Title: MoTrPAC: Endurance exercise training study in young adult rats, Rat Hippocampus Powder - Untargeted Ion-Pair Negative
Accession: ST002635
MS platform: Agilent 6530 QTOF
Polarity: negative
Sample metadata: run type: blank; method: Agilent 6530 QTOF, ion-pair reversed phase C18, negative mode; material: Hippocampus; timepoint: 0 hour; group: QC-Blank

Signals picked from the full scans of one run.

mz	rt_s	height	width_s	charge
473.283	934	5.2e4	6	1
737.488	934	4.4e3	6	1
558.262	934	4.4e3	5	-
728.217	934	2.1e3	5	-
541.326	936	2.1e3	9	1
364.212	939	3.2e3	5	-
279.234	940	5.3e3	6	1
361.237	940	2.6e3	6	-
571.339	940	1.8e3	15	-
571.854	942	6.4e3	93	-
316.922	944	2.6e3	16	-
1039.229	944	2.1e3	13	-
1122.996	946	2.7e3	67	-
401.899	947	4.6e3	80	-
543.343	947	2.1e3	9	1
741.809	949	1.0e4	87	1
486.877	950	3.9e3	85	-
231.944	950	2.1e3	69	-
1166.697	951	1.1e4	75	-
1081.719	955	1.2e4	80	-
868.064	955	2.4e3	78	-
562.358	957	2.0e3	12	-
982.991	960	2.1e4	176	-
585.352	961	9.5e3	9	1
582.378	961	4.7e3	9	1
670.331	961	2.4e3	10	-
840.285	961	2.4e3	11	1
790.583	961	1.8e3	30	-
826.787	962	1.1e4	85	-
1095.215	962	1.9e3	7	1
1038.019	963	3.0e3	72	1
255.233	964	3.3e4	6	1
996.742	964	1.2e4	86	-
337.236	964	9.3e3	8	1
340.211	964	8.5e3	8	1
533.455	964	5.9e3	6	1
511.473	964	4.4e3	6	1
419.239	964	4.3e3	8	-
422.214	964	4.3e3	7	1
425.187	964	2.2e3	7	-
925.260	964	2.1e3	10	-
504.216	964	1.8e3	10	1
911.764	966	1.2e4	85	-
656.832	969	8.8e3	80	-
1124.208	969	2.1e3	52	-
363.252	971	2.7e3	7	1
281.249	972	9.8e3	6	1
366.227	972	2.2e3	11	-
953.041	981	2.5e3	69	-
470.261	985	8.6e3	9	1
978.594	993	2.4e4	7	1
915.598	993	1.5e4	7	1
1130.481	994	1.9e3	60	-
934.511	996	2.2e3	64	-
961.531	1000	1.9e3	64	-
124.984	1003	1.2e4	175	-
877.563	1003	3.1e3	65	1
762.579	1004	3.2e3	15	-
209.949	1004	2.4e3	55	-
878.516	1005	2.6e3	15	-
417.323	1005	2.4e3	9	1
960.529	1007	4.4e3	62	-
962.542	1007	1.9e3	48	-
906.544	1008	2.6e3	54	-
729.594	1009	2.3e3	17	-
886.579	1009	2.1e3	22	-
793.537	1010	1.1e4	45	-
794.583	1012	2.5e3	10	-
1045.504	1014	2.7e3	62	-
794.543	1015	5.8e3	37	-
862.597	1016	2.7e3	9	-
847.525	1017	3.0e3	21	-
1118.508	1017	2.2e3	44	-
762.579	1019	4.5e3	15	-
731.537	1019	1.9e3	26	-
945.574	1020	1.9e3	14	-
589.518	1021	8.0e3	6	1
447.271	1021	4.7e3	9	1
283.265	1022	5.0e4	8	1
365.268	1022	1.5e4	9	1
951.896	1022	1.4e4	10	1
368.242	1022	1.4e4	9	1
450.245	1022	6.5e3	9	1
567.536	1022	5.2e3	6	1
453.220	1022	3.5e3	10	1
1011.858	1022	2.4e3	12	1
529.274	1022	2.1e3	10	-
532.248	1023	3.0e3	9	1
613.560	1023	1.9e3	9	-
535.221	1024	1.8e3	11	-
819.591	1025	3.6e3	34	-
575.374	1025	2.0e3	39	-
847.551	1028	2.2e3	16	-
819.599	1029	3.8e3	12	-
1031.517	1029	1.8e3	26	1
881.636	1030	4.3e3	28	-
1114.478	1031	3.1e3	27	-
957.635	1031	2.9e3	32	-
945.560	1032	2.9e3	14	-
469.029	1033	2.6e3	23	-
297.153	1033	2.5e3	13	-
862.588	1034	4.9e3	30	-
409.312	1034	4.3e3	6	1
847.523	1036	2.9e3	10	-
494.298	1036	2.2e3	20	-
888.637	1037	1.9e3	24	-
780.565	1038	2.3e3	17	-
768.529	1038	2.0e3	50	-
820.614	1039	2.6e3	26	-
743.641	1040	2.0e3	26	-
1055.517	1042	2.1e3	15	-
781.569	1043	2.2e3	28	-
780.558	1045	2.3e3	20	-
767.525	1046	4.0e3	58	-
896.629	1046	2.6e3	31	-
941.598	1046	2.0e3	15	-
747.615	1047	2.2e3	28	1
801.613	1048	3.5e3	33	-
940.602	1048	2.1e3	26	-
968.525	1048	2.0e3	16	-
